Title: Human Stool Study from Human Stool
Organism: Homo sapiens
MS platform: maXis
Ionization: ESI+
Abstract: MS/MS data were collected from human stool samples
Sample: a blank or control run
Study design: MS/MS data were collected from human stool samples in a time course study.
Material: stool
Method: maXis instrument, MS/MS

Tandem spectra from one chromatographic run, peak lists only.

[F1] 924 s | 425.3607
productMz = [46.998, 101.070, 135.123, 145.016, 152.977, 154.997, 158.979, 160.950, 164.136, 170.998, 172.995, 174.993, 176.983, 185.022, 185.077, 207.153, 243.074, 247.181, 272.119, 273.133, 279.201, 296.223, 303.683, 325.338, 338.176, 339.662, 341.198, 353.688, 367.350, 379.224, 379.968, 388.172, 412.350, 413.410, 422.442, 423.467]
h = [620, 704, 845, 620, 859, 718, 1000, 760, 648, 746, 620, 704, 648, 845, 887, 845, 859, 690, 887, 549, 535, 676, 535, 831, 577, 634, 690, 690, 521, 690, 873, 915, 620, 789, 563, 690]

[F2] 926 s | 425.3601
productMz = [147.121, 166.956, 172.987, 174.982, 183.118, 184.984, 185.014, 185.043, 189.013, 199.034, 200.998, 203.053, 211.024, 215.124, 216.046, 225.091, 243.080, 255.094, 258.183, 267.080, 281.098, 286.206, 309.296, 312.186, 324.346, 338.172, 339.174, 341.121, 356.306, 361.211, 377.260, 379.077, 381.410, 401.904, 423.424, 425.357]
h = [243, 243, 301, 364, 382, 191, 249, 393, 474, 277, 249, 289, 243, 225, 382, 197, 295, 353, 254, 324, 237, 295, 376, 306, 289, 231, 231, 358, 254, 266, 289, 393, 243, 289, 619, 1000]

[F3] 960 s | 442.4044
productMz = [144.013, 147.005, 158.994, 169.056, 199.065, 216.087, 230.153, 237.016, 259.129, 262.142, 273.166, 288.781, 295.026, 315.073, 316.086, 327.223, 328.061, 341.018, 352.414, 358.135, 371.177, 375.055, 395.154, 398.230, 422.880, 426.375, 427.376, 440.392, 440.422, 442.404]
h = [56, 100, 90, 96, 63, 80, 91, 100, 86, 69, 108, 63, 78, 98, 73, 51, 49, 59, 118, 90, 95, 96, 71, 88, 80, 140, 76, 68, 61, 1000]

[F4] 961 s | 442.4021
productMz = [120.003, 158.981, 163.101, 165.023, 178.983, 185.132, 199.067, 208.106, 245.064, 248.073, 277.225, 285.255, 299.152, 301.180, 311.376, 325.270, 327.227, 351.173, 374.739, 379.212, 397.231, 398.278, 402.227, 427.372, 439.496, 442.404]
h = [83, 81, 99, 78, 51, 76, 108, 81, 75, 84, 83, 86, 51, 50, 101, 63, 58, 56, 96, 50, 73, 71, 51, 55, 68, 1000]

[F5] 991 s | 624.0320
productMz = [331.954, 351.962, 393.970, 413.975, 415.972, 455.985, 475.995, 477.987, 540.007, 558.016, 622.029, 624.035]
h = [20, 23, 37, 28, 25, 24, 52, 47, 156, 39, 1000, 23]

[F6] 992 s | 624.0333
productMz = [393.972, 455.987, 475.993, 477.990, 540.006, 541.009, 558.016, 622.030, 624.038]
h = [33, 27, 35, 52, 156, 25, 37, 1000, 23]

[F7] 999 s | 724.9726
productMz = [158.093, 159.988, 190.013, 231.939, 240.912, 246.860, 247.215, 248.900, 264.878, 302.119, 309.757, 336.799, 338.186, 342.922, 385.009, 391.885, 407.787, 429.182, 444.914, 488.303, 516.847, 548.149, 605.510, 634.607, 642.282, 681.960, 683.959, 701.959, 702.960, 703.958, 706.610, 707.620, 711.957, 712.944, 713.923, 713.961]
h = [137, 133, 129, 118, 137, 146, 150, 220, 119, 118, 121, 208, 129, 125, 145, 118, 116, 118, 116, 224, 116, 137, 272, 125, 121, 172, 229, 1000, 119, 549, 131, 123, 216, 127, 137, 145]

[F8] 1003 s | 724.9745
productMz = [83.868, 120.079, 208.143, 208.927, 224.909, 230.892, 232.926, 258.234, 269.920, 282.888, 283.887, 286.734, 334.814, 419.893, 531.317, 540.989, 575.855, 582.031, 587.307, 596.340, 602.026, 616.635, 619.926, 622.067, 631.986, 639.974, 659.922, 671.497, 681.960, 683.942, 701.962, 702.963, 703.959, 713.405, 722.299, 724.966]
h = [83, 70, 65, 73, 66, 104, 64, 71, 71, 107, 86, 67, 65, 91, 116, 67, 64, 109, 69, 64, 87, 64, 80, 77, 65, 70, 79, 71, 87, 222, 1000, 88, 369, 65, 78, 118]

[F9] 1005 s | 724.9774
productMz = [122.023, 146.909, 156.893, 217.011, 224.900, 226.891, 230.905, 264.865, 266.903, 308.825, 311.895, 328.908, 365.812, 379.107, 411.653, 434.734, 472.083, 492.758, 531.106, 540.007, 543.435, 554.805, 572.644, 583.075, 602.020, 623.246, 657.060, 681.950, 683.958, 684.948, 685.997, 701.962, 702.951, 703.967, 711.965, 720.457]
h = [91, 85, 93, 93, 99, 102, 97, 117, 96, 114, 103, 96, 93, 85, 91, 108, 94, 91, 97, 100, 126, 105, 103, 91, 196, 102, 103, 138, 283, 138, 105, 1000, 324, 477, 186, 139]

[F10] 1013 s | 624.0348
productMz = [331.952, 393.967, 413.978, 455.987, 475.994, 477.989, 540.006, 558.017, 622.029, 624.034]
h = [26, 43, 24, 23, 33, 55, 139, 37, 1000, 43]

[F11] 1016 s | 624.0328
productMz = [393.968, 413.974, 415.971, 455.986, 475.994, 477.987, 540.005, 541.008, 558.016, 622.028, 624.034]
h = [31, 25, 23, 29, 47, 70, 137, 21, 62, 1000, 30]
